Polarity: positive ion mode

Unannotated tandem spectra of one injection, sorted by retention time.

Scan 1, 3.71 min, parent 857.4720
mass/charge  RA
857.471  999
853.515  30
854.525  19
215.128  19
855.439  17
259.156  12
216.124  10
387.170  10
101.062  9
854.433  9
447.223  8
203.107  8
89.057  8
439.224  8
301.106  7
465.251  7
207.062  7
443.158  7
669.352  7
436.216  7
513.184  7
419.240  7

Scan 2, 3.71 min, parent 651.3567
mass/charge  RA
651.356  999
184.075  45
649.357  23
177.110  14
463.248  14
648.411  13
341.154  12
628.016  12
449.241  12
649.282  12
365.196  11
351.216  11
263.133  10
335.192  10
641.224  10
191.104  10
221.141  10
561.206  10
252.063  9
285.011  9
429.186  9
464.251  9

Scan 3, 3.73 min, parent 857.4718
mass/charge  RA
857.473  999
854.527  23
215.124  17
853.515  17
855.454  13
463.273  12
469.201  11
133.087  10
465.233  10
429.178  10
463.195  9
458.228  9
854.446  9
373.218  8
467.262  8
247.067  7
435.169  7
531.204  7
303.174  7
413.226  7
405.192  7
557.185  6

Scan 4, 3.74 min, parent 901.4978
mass/charge  RA
901.500  999
897.541  38
215.128  18
898.457  15
897.463  14
413.211  11
516.241  10
519.294  10
899.499  9
371.154  9
882.525  9
133.085  9
533.266  9
469.246  8
516.741  7
222.139  7
259.154  7
345.137  7
447.181  7
763.340  7
317.091  7
429.179  7

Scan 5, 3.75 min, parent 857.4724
mass/charge  RA
857.470  999
853.448  38
853.514  36
855.457  26
133.087  26
429.178  25
854.485  22
167.070  20
433.256  19
215.126  17
216.127  16
259.156  14
449.258  14
465.200  14
855.404  14
467.199  14
409.224  14
669.354  13
343.084  13
489.253  13
455.222  12
477.254  12

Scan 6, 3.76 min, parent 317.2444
mass/charge  RA
198.185  999
317.242  458
199.190  207
315.175  79

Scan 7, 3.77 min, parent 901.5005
mass/charge  RA
901.500  999
897.538  42
215.128  36
899.493  26
898.556  20
467.276  15
898.479  15
899.428  15
899.554  14
133.085  13
433.230  13
713.389  13
475.235  12
880.519  12
163.070  11
301.102  11
503.251  11
262.147  10
403.265  10
451.221  10
891.425  10
528.193  9

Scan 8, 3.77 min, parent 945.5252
mass/charge  RA
945.524  999
941.587  25
215.124  22
942.553  17
177.112  16
182.101  14
943.529  14
323.190  13
449.256  13
941.513  13
451.252  12
622.037  11
475.280  10
303.180  10
554.748  10
133.091  10
845.436  10
369.137  10
539.280  10
942.487  10
943.015  10
520.772  9

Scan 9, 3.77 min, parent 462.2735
mass/charge  RA
459.256  999
133.085  820
460.254  499
89.059  440
215.125  431
459.739  275
125.095  249
177.114  176
239.130  155
199.130  141
442.749  141
275.123  130
151.075  125
359.209  123
121.074  119
216.131  114
442.243  109
303.181  101
443.231  101
391.232  98
427.248  95
150.130  92

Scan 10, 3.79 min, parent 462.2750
mass/charge  RA
215.127  999
460.259  443
133.088  412
459.262  360
177.109  245
125.097  235
199.129  214
121.098  184
443.233  181
89.057  177
121.074  167
227.130  155
153.094  139
233.137  125
216.127  123
347.185  122
259.153  118
445.231  113
239.147  108
143.106  106
185.115  106
405.200  101

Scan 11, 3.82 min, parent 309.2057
mass/charge  RA
309.208  999
223.132  537
307.188  430
291.192  379
205.119  366
121.102  251
293.207  230
159.080  190
155.103  171
153.087  166
131.048  160
127.074  150
161.059  150
292.207  142
183.121  139
209.155  139
274.192  136
127.113  131
177.093  125
213.083  125
137.097  112
119.047  107

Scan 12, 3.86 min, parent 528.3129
mass/charge  RA
215.127  999
133.085  811
89.059  465
525.277  334
303.183  319
171.105  312
177.111  301
178.118  231
189.114  225
121.074  222
153.093  220
145.085  201
347.202  172
526.323  164
526.268  161
193.114  146
144.079  142
265.167  142
188.104  140
511.316  135
124.080  127
233.133  124

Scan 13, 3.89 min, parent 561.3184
mass/charge  RA
215.129  999
133.084  553
89.059  542
559.306  465
552.314  369
559.265  319
552.816  313
171.102  311
199.125  295
216.125  295
463.257  226
155.099  215
97.103  202
196.081  202
227.104  178
333.168  175
188.104  170
523.282  162
107.088  154
197.119  154
125.095  151
166.090  149

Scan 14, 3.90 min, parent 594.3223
mass/charge  RA
594.322  999
591.322  385
215.128  278
592.334  204
591.811  77
574.329  75
574.833  63
89.058  58
177.109  57
199.135  55
575.309  50
111.082  48
209.157  47
133.089  45
420.730  43
189.112  42
97.100  38
185.115  37
583.339  36
297.134  32
368.207  32
353.192  31

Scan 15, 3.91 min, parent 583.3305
mass/charge  RA
581.362  999
215.127  792
580.306  434
580.350  421
574.322  380
574.825  342
581.298  282
133.087  265
199.130  227
89.058  223
437.235  198
216.136  183
166.090  160
508.292  160
144.076  150
486.271  146
259.149  144
580.800  131
563.307  119
273.143  115
229.124  113
167.110  111

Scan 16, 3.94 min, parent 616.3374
mass/charge  RA
616.336  999
540.007  409
215.131  341
613.331  339
245.939  309
247.931  237
289.939  237
329.964  232
558.011  222
475.991  203
133.084  194
212.915  190
287.953  189
613.828  189
413.975  184
596.339  181
393.967  177
243.941  171
613.279  171
269.938  170
455.991  151
177.110  146

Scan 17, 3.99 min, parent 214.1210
mass/charge  RA
214.118  999
195.138  105
177.127  101
121.063  85
93.071  76
153.092  74
172.106  74
204.086  61
211.105  61
81.070  58
83.084  58
131.083  58
111.081  54
167.114  54
110.069  52
135.116  49
109.066  45
107.084  43
196.138  40
199.059  40
82.064  38
117.067  36

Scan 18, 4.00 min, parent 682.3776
mass/charge  RA
679.382  999
353.229  941
682.377  586
351.212  371
680.376  344
133.085  311
215.131  256
354.232  221
89.061  188
662.379  163
184.071  160
231.106  152
369.192  152
351.171  138
197.083  131
199.133  131
161.091  111
369.237  104
180.144  102
349.198  100
352.215  98
139.074  88

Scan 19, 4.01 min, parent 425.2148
mass/charge  RA
425.213  999
423.235  229
99.044  187
423.123  146
229.073  106
287.017  106
305.174  106
422.217  104
213.115  102
422.731  102
155.106  100
285.026  94
161.096  92
171.116  92
238.153  90
275.130  87
167.098  85
265.143  83
271.147  81
195.100  77
214.123  77
339.187  77

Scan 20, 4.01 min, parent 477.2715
mass/charge  RA
475.266  999
477.278  784
459.259  429
227.132  379
199.130  362
475.317  352
245.137  288
125.096  251
289.164  225
143.106  205
151.114  198
135.115  188
287.124  188
107.084  181
109.103  181
457.261  174
277.177  164
439.227  164
219.103  161
377.241  161
167.105  158
123.078  154

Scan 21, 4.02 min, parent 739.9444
mass/charge  RA
184.074  999
89.059  618
133.084  526
737.434  372
738.435  338
265.161  329
221.131  246
177.109  234
212.117  215
435.233  212
737.358  212
243.160  184
199.132  172
105.071  163
87.041  157
211.097  154
489.244  151
159.094  145
181.047  145
351.163  138
738.367  135
321.142  132

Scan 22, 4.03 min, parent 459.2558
mass/charge  RA
459.259  999
457.244  152
167.106  85
457.197  62
371.219  59
439.264  59
109.064  58
135.085  57
155.103  55
213.108  54
169.088  50
143.105  49
425.254  48
425.226  45
157.084  43
163.106  43
443.234  43
125.095  41
99.041  40
149.096  40
133.096  40
328.124  40

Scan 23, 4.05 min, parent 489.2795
mass/charge  RA
227.126  999
471.264  681
199.133  638
283.155  491
489.286  374
335.183  344
109.102  291
89.055  287
453.254  287
487.253  261
487.332  244
245.145  241
469.238  214
265.145  204
487.227  204
145.100  200
133.086  190
189.109  180
209.108  170
143.108  167
486.311  164
99.050  160

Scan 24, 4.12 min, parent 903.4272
mass/charge  RA
471.191  999
472.193  219
301.096  115
903.426  108
245.072  85
227.058  61
209.045  54
319.105  49
473.193  47
455.226  44

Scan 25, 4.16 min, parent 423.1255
mass/charge  RA
423.125  999
285.022  771
139.111  627
421.259  528
156.017  358
287.008  259
406.924  208
414.259  208
387.234  205
421.195  201
85.064  188
227.165  188
130.016  147
155.106  147
210.114  147
235.131  147
143.105  140
228.143  140
289.139  140
175.110  136
261.056  136
125.095  130

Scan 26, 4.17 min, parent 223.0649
mass/charge  RA
223.065  999
207.030  412
191.000  380
209.007  321
207.140  275
159.047  215
126.047  183
198.075  174
193.101  165
197.148  165
125.085  151
202.103  151
166.055  142
214.991  128
197.000  124
129.052  115
151.029  110
109.097  105
151.150  105
91.055  96
116.090  96
200.972  96

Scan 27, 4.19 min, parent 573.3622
mass/charge  RA
573.361  999
571.313  58
125.098  33
165.092  29
102.066  28
535.326  24
219.138  23
539.325  21
247.133  21
97.099  20
570.347  20
97.062  19
137.056  18
239.126  18
552.310  18
121.073  17
243.150  17
166.089  16
199.126  16
401.238  16
557.279  16
571.205  16

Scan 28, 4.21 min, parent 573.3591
mass/charge  RA
573.362  999
133.088  69
89.060  68
571.333  62
571.281  43
177.112  41
155.096  32
124.078  30
150.064  29
249.141  27
519.311  27
419.223  25
555.298  25
166.089  24
193.121  24
102.067  23
351.218  23
169.126  23
553.338  22
401.222  21
570.315  19
539.329  19

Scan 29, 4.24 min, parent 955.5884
mass/charge  RA
955.583  999
953.564  194
507.272  182
511.250  115
953.480  103
475.228  91
401.236  81
449.278  81
333.204  79
133.086  77
461.260  74
453.162  70
199.136  69
317.213  69
455.247  69
551.248  69
839.387  65
275.153  64
317.117  62
232.131  60
630.705  60
124.078  58

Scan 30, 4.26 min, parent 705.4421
mass/charge  RA
705.439  999
133.087  211
703.397  141
177.111  71
155.100  67
221.138  67
219.124  52
117.090  51
377.193  50
137.092  49
702.379  49
89.059  48
124.079  46
702.338  44
328.188  42
134.089  41
199.138  40
353.223  39
379.196  38
189.110  38
493.212  38
703.898  37
